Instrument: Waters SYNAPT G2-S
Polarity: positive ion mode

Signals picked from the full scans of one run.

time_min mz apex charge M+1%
10.63 482.307 2.0e3 - -
10.63 458.471 1.7e3 - -
10.63 800.335 1.7e3 - -
10.63 439.193 1.5e3 - -
10.71 144.102 8.7e3 - -
10.71 836.409 7.1e3 - -
10.71 148.061 6.3e3 - -
10.71 170.082 4.4e3 - -
10.71 276.119 1.9e3 - -
10.77 367.064 4.1e3 - -
10.77 429.243 2.4e3 - -
10.77 239.114 2.1e3 - -
10.77 361.365 1.5e3 - -
10.85 832.237 8.3e3 1 76
10.85 452.186 7.5e3 - -
10.85 285.085 4.5e3 - -
10.85 208.170 3.5e3 - -
10.92 687.198 3.3e3 - -
10.92 824.642 2.9e3 - -
10.92 281.050 1.5e3 - -
10.98 116.071 9.0e3 - -
10.98 280.092 6.1e3 - -
10.98 827.387 4.2e3 - -
11.06 102.055 6.8e3 - -
11.06 204.086 4.7e3 - -
11.06 432.169 1.5e3 - -
11.12 371.041 8.4e3 - -
11.12 367.196 4.1e3 - -
11.12 286.139 3.2e3 - -
11.12 213.123 3.0e3 - -
11.12 123.056 3.0e3 - -
11.12 202.070 2.3e3 - -
11.12 268.263 2.2e3 - -
11.12 395.167 1.3e3 - -
11.20 246.181 5.7e3 - -
11.20 834.421 5.1e3 - -
11.20 130.086 4.0e3 - -
11.20 611.179 2.4e3 - -
11.20 762.216 2.1e3 - -
11.20 355.068 2.1e3 - -
11.20 229.154 1.2e3 - -
11.27 421.083 6.2e3 - -
11.27 102.092 4.7e3 - -
11.27 610.182 4.2e3 1 62
11.35 310.175 8.8e3 - -
11.35 148.061 6.6e3 - -
11.35 240.232 5.5e3 - -
11.35 835.238 3.1e3 - -
11.35 407.227 1.9e3 - -
11.35 663.451 1.5e3 - -
11.41 288.107 9.0e3 - -
11.41 630.324 5.4e3 - -
11.47 392.033 6.8e3 - -
11.47 331.111 6.4e3 - -
11.47 362.103 4.8e3 - -
11.47 401.213 2.9e3 - -
11.62 732.845 9.0e3 - -
11.70 592.802 9.2e3 - -
11.70 687.794 7.9e3 - -
11.70 756.806 7.1e3 - -
11.70 267.044 4.4e3 - -
11.70 804.728 3.9e3 - -
11.70 245.063 3.1e3 - -
11.76 314.902 6.2e3 - -
11.76 332.895 5.4e3 - -
11.76 422.145 4.8e3 - -
11.76 290.884 2.0e3 - -
11.76 365.277 1.9e3 - -
11.85 143.032 7.1e3 - -
11.91 288.860 7.9e3 - -
11.91 264.090 3.3e3 - -
11.97 180.904 7.0e3 - -
11.97 177.124 4.5e3 - -
11.97 398.839 3.4e3 - -
11.97 611.183 1.9e3 - -
12.05 127.039 7.0e3 - -
12.05 240.232 4.0e3 - -
12.05 788.375 2.5e3 - -
12.05 838.397 1.6e3 - -
12.12 186.106 6.3e3 - -
12.12 148.061 6.1e3 - -
12.12 333.085 4.1e3 - -
12.12 791.381 4.1e3 - -
12.12 784.387 2.6e3 - -
12.12 826.398 1.9e3 - -
12.20 245.056 7.6e3 - -
12.20 230.096 7.1e3 - -
12.20 686.198 5.3e3 1 35
12.20 740.355 4.3e3 - -
12.20 156.077 3.7e3 - -
12.26 836.398 6.0e3 - -
12.26 748.122 5.7e3 - -
12.26 849.391 2.2e3 - -
12.26 846.403 2.2e3 - -
12.35 817.399 4.1e3 - -
12.35 797.389 3.6e3 - -
12.35 835.389 2.6e3 - -
12.41 760.217 6.7e3 1 42
12.41 805.384 4.7e3 - -
12.41 821.389 3.7e3 - -
12.41 404.223 3.2e3 - -
12.41 208.169 2.7e3 - -
12.47 834.234 5.0e3 - -
12.47 844.395 4.2e3 - -
12.47 116.071 3.1e3 - -
12.47 847.416 1.6e3 - -
12.56 848.896 7.3e3 - -
12.56 374.214 7.2e3 - -
12.56 110.071 4.9e3 - -
12.56 129.103 4.2e3 - -
12.56 795.387 2.1e3 - -
12.56 601.329 1.7e3 - -
12.62 828.435 3.1e3 - -
12.70 487.259 6.3e3 - -
12.70 590.118 4.5e3 - -
12.70 272.171 3.9e3 - -
12.77 833.235 5.8e3 - -
12.77 397.254 4.8e3 - -
12.77 832.428 3.3e3 - -
12.77 847.389 2.5e3 - -
12.85 692.370 2.1e3 - -
12.91 844.431 4.0e3 - -
12.91 827.016 2.6e3 - -
12.91 829.044 2.4e3 - -
12.91 828.875 2.0e3 - -
12.91 839.415 1.9e3 - -
12.97 831.195 2.7e3 - -
12.97 819.167 1.8e3 - -
12.97 843.671 1.8e3 - -
13.06 835.233 3.2e3 - -
13.06 206.151 3.0e3 - -
13.06 840.562 2.4e3 - -
13.06 830.872 2.2e3 - -
13.06 799.411 1.9e3 - -
13.12 812.040 5.1e3 - -
13.20 162.956 9.1e3 - -
13.26 843.388 2.1e3 - -
13.35 812.739 6.7e3 - -
13.35 277.139 5.7e3 - -
13.35 828.667 3.5e3 - -
13.35 848.380 3.3e3 - -
13.35 827.077 2.7e3 - -
13.41 250.093 9.2e3 - -
13.41 259.128 5.4e3 - -
13.47 814.238 8.1e3 - -
13.55 746.374 5.4e3 - -
13.55 791.378 4.1e3 - -
13.62 846.004 4.8e3 - -
13.62 843.748 4.3e3 - -
13.70 814.051 6.2e3 - -
13.70 845.403 5.2e3 - -
13.70 838.249 5.1e3 - -
13.70 836.242 4.7e3 - -
13.70 843.102 4.4e3 - -
13.70 825.405 4.1e3 - -
13.70 844.453 3.8e3 - -
13.70 842.841 3.6e3 - -
13.70 829.392 3.5e3 - -
13.76 814.143 7.8e3 - -
13.76 841.144 5.9e3 - -
13.76 837.406 5.4e3 - -
13.76 839.740 4.4e3 - -
13.76 801.956 4.4e3 - -
13.76 806.400 4.4e3 - -
13.76 848.705 4.2e3 - -
13.76 844.302 4.2e3 - -
13.76 844.939 3.9e3 - -
13.85 825.848 8.8e3 - -
13.85 786.380 8.5e3 - -
13.85 841.851 8.0e3 - -
13.85 848.410 8.0e3 1 81
13.85 783.373 8.0e3 - -
13.85 844.158 5.8e3 2 68
13.85 841.246 5.8e3 2 90
13.85 840.943 5.3e3 - -
13.85 798.380 4.9e3 - -
13.85 844.409 4.7e3 - -
13.85 841.786 4.5e3 2 165
13.85 841.399 4.4e3 - -
13.85 786.278 4.3e3 - -
13.85 843.701 4.2e3 - -
13.85 847.696 3.9e3 - -
13.91 825.796 8.7e3 - -
13.91 824.898 6.7e3 - -
13.91 842.457 6.6e3 - -
13.91 839.759 6.4e3 - -
13.91 826.046 5.7e3 - -
13.91 847.346 5.6e3 - -
13.91 827.916 5.5e3 3 103
13.91 842.406 5.4e3 3 77
13.91 803.571 4.7e3 - -
13.91 839.513 4.7e3 - -
13.91 805.997 4.7e3 - -
13.91 783.620 4.6e3 - -
13.91 836.398 4.3e3 - -
13.91 840.844 3.9e3 - -
13.91 836.800 3.6e3 - -
13.97 841.502 9.1e3 - -
13.97 767.004 8.2e3 - -
13.97 799.281 8.1e3 3 140
